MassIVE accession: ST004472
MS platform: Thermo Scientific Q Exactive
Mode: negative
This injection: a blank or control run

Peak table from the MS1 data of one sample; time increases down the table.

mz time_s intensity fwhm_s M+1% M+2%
180.827 160 5.5e4 3 - -
374.175 160 5.2e4 2 - -
687.347 160 2.2e5 3 51 -
166.050 160 2.1e5 11 - -
653.168 160 1.9e5 4 - -
328.178 160 1.9e5 4 - -
361.205 160 1.2e5 5 - -
239.165 160 1.0e5 7 - -
257.212 160 1.0e5 6 - -
463.094 160 9.3e4 3 - -
92.021 160 8.3e4 3 - -
383.166 160 7.4e4 4 - -
147.045 160 7.4e4 11 - -
85.999 160 6.8e4 12 - -
155.027 160 6.3e4 7 - -
228.168 160 5.8e4 5 - -
345.186 160 4.0e5 5 31 -
367.212 160 3.5e5 5 25 -
325.124 160 1.7e5 4 - -
157.087 160 1.3e5 11 - -
143.912 160 1.1e5 8 - -
196.994 160 1.1e5 17 - -
199.061 160 9.6e4 10 - -
389.175 161 4.3e5 6 - -
377.175 161 3.8e5 5 - -
641.571 161 3.6e5 2 40 -
339.139 161 3.2e5 6 22 -
373.143 161 3.0e5 9 - -
195.081 161 1.9e5 5 - -
298.108 161 1.9e5 6 - -
74.990 161 1.9e5 5 - -
299.044 161 1.8e5 7 - -
420.189 161 1.6e5 6 - -
345.301 161 1.2e5 3 - -
110.036 161 1.1e5 6 - -
407.169 161 1.0e5 5 - -
286.108 161 9.2e4 7 - -
109.029 161 8.9e4 5 - -
125.035 161 7.8e4 9 - -
529.445 161 7.8e4 3 - -
375.042 161 7.5e4 4 - -
251.071 161 6.6e4 9 - -
255.123 161 6.1e4 4 - -
327.139 161 3.6e5 6 27 -
437.196 161 3.4e5 6 - -
247.170 161 2.9e5 5 - -
298.046 161 2.8e5 7 - -
467.242 161 2.2e5 6 - -
167.144 161 1.8e5 4 - -
421.202 161 1.6e5 6 - -
173.045 161 1.5e5 5 - -
433.065 161 1.2e5 4 - -
369.050 161 1.1e5 3 - -
342.121 161 1.0e5 3 - -
277.165 161 1.0e5 3 - -
92.025 161 9.9e4 8 - -
269.175 161 9.3e4 7 - -
393.170 161 8.6e4 2 - -
479.337 161 8.5e4 2 - -
358.873 161 8.1e4 8 - -
215.128 161 7.7e4 12 - -
199.097 161 6.9e4 2 - -
267.138 161 6.9e4 3 - -
96.977 161 6.1e4 9 - -
110.975 161 3.9e5 14 - -
180.842 161 2.6e5 9 - -
423.096 161 1.6e5 6 - -
112.985 161 1.2e5 19 - -
155.071 161 9.8e4 7 - -
87.008 161 8.6e4 8 - -
311.110 161 6.8e4 4 - -
145.087 162 2.2e5 5 - -
215.092 162 2.2e5 6 - -
425.094 162 1.6e5 5 - -
173.118 162 1.5e5 4 - -
241.039 162 1.5e5 6 - -
243.196 162 1.4e5 3 - -
448.064 162 1.4e5 5 - -
229.108 162 1.3e5 4 - -
187.097 162 1.2e5 6 - -
255.160 162 1.2e5 4 - -
214.153 162 1.1e5 3 - -
433.164 162 1.0e5 3 - -
225.007 162 1.0e5 5 - -
185.045 162 8.6e4 5 - -
376.162 162 8.5e4 3 - -
210.077 162 8.4e4 4 - -
227.128 162 8.4e4 9 - -
252.884 162 2.9e5 10 - -
404.299 162 2.0e5 3 - -
389.076 162 1.9e5 3 - -
149.060 162 1.7e5 5 - -
486.073 162 1.5e5 3 - -
285.206 162 1.3e5 3 - -
154.063 162 1.2e5 4 - -
220.894 162 1.2e5 9 - -
243.123 162 1.1e5 3 - -
248.973 162 1.0e5 4 - -
135.012 162 1.0e5 9 - -
352.213 162 9.4e4 4 - -
137.027 162 8.7e4 2 - -
449.059 162 8.6e4 3 - -
213.076 162 8.6e4 2 - -
254.882 162 3.4e5 10 - -
420.248 162 2.2e5 4 - -
445.084 162 1.7e5 9 - -
218.896 162 1.6e5 9 - -
241.108 162 1.4e5 5 - -
457.226 162 1.4e5 2 - -
484.075 162 1.3e5 3 - -
350.218 162 1.2e5 1 - -
95.980 162 1.0e5 9 - -
93.001 162 9.3e4 5 - -
96.960 162 9.0e4 7 - -
201.113 162 8.4e4 2 - -
441.088 162 8.3e4 2 - -
343.134 163 2.2e5 2 - -
422.158 163 1.3e5 3 - -
154.947 163 1.0e5 16 - -
238.941 163 9.9e4 4 - -
221.097 163 3.2e5 6 - -
219.081 163 2.9e5 6 19 -
359.046 163 2.6e5 4 - -
84.951 163 2.0e5 2 - -
379.146 163 1.8e5 5 - -
224.032 163 1.7e5 3 - -
521.082 163 1.7e5 5 - -
410.326 163 1.3e5 3 - -
79.957 163 1.3e5 18 - -
239.178 163 1.2e5 5 - -
208.934 163 1.1e5 3 - -
673.446 163 4.3e5 3 35 -
309.101 163 1.8e5 3 - -
255.365 163 1.8e5 3 - -
355.134 163 1.6e5 5 - -
400.305 163 2.4e5 3 - -
474.284 163 1.8e5 4 - -
421.299 164 4.0e5 7 - -
376.251 164 4.0e5 5 - -
225.092 164 3.5e5 4 - -
358.304 164 2.3e5 6 - -
487.400 164 2.3e5 5 - -
431.337 164 2.0e5 5 - -
283.112 164 1.9e5 3 - -
241.086 164 1.7e5 2 - -
671.141 164 1.5e5 5 - -
122.975 164 9.8e4 1 - -
418.594 164 4.2e5 7 - -
470.078 164 2.8e5 6 - -
468.081 164 2.2e5 9 - -
691.066 164 2.2e5 3 - -
586.512 164 2.1e5 4 - -
283.414 164 2.0e5 4 - -
211.076 164 6.7e4 2 - -
669.163 164 4.3e5 5 - -
435.180 164 4.1e5 8 - -
723.594 164 3.6e5 3 - -
405.170 164 3.1e5 7 - -
135.045 164 2.9e5 21 - -
415.306 164 2.7e5 6 - -
689.068 164 2.7e5 2 - -
132.923 164 7.8e4 2 - -
455.174 165 4.2e5 5 - -
660.548 165 2.7e5 5 - -
283.418 165 2.3e5 4 - -
373.278 165 2.1e5 2 - -
715.608 165 2.1e5 4 - -
399.135 165 2.0e5 4 - -
241.144 165 8.5e4 11 - -
136.991 165 1.8e5 6 - -
100.737 165 2.2e5 6 - -
95.952 166 4.3e5 10 - -
217.042 166 3.2e5 2 - -
412.343 166 2.1e5 3 - -
225.031 166 1.0e5 4 - -
473.282 166 3.8e5 11 - -
373.258 166 3.6e5 6 - -
401.291 166 3.2e5 2 - -
313.160 166 3.1e5 2 - -
237.149 166 2.0e5 2 - -
235.076 166 1.9e5 6 - -
672.140 166 7.7e4 3 - -
77.933 166 7.0e4 2 - -
429.195 166 4.2e5 8 - -
311.168 166 3.8e5 5 - -
694.566 166 2.6e5 5 - -
117.928 166 9.4e4 4 - -
281.118 166 9.2e4 4 - -
100.933 167 2.6e5 5 - -
391.544 167 2.0e5 3 - -
97.450 167 2.0e5 6 - -
391.155 167 1.8e5 8 - -
193.086 167 8.7e4 3 - -
322.187 167 3.1e5 6 - -
377.139 167 1.8e5 6 - -
116.921 167 1.8e5 1 - -
297.153 167 1.5e5 5 - -
339.198 167 1.3e5 2 - -
229.180 167 9.8e4 3 - -
100.004 167 9.5e4 2 - -
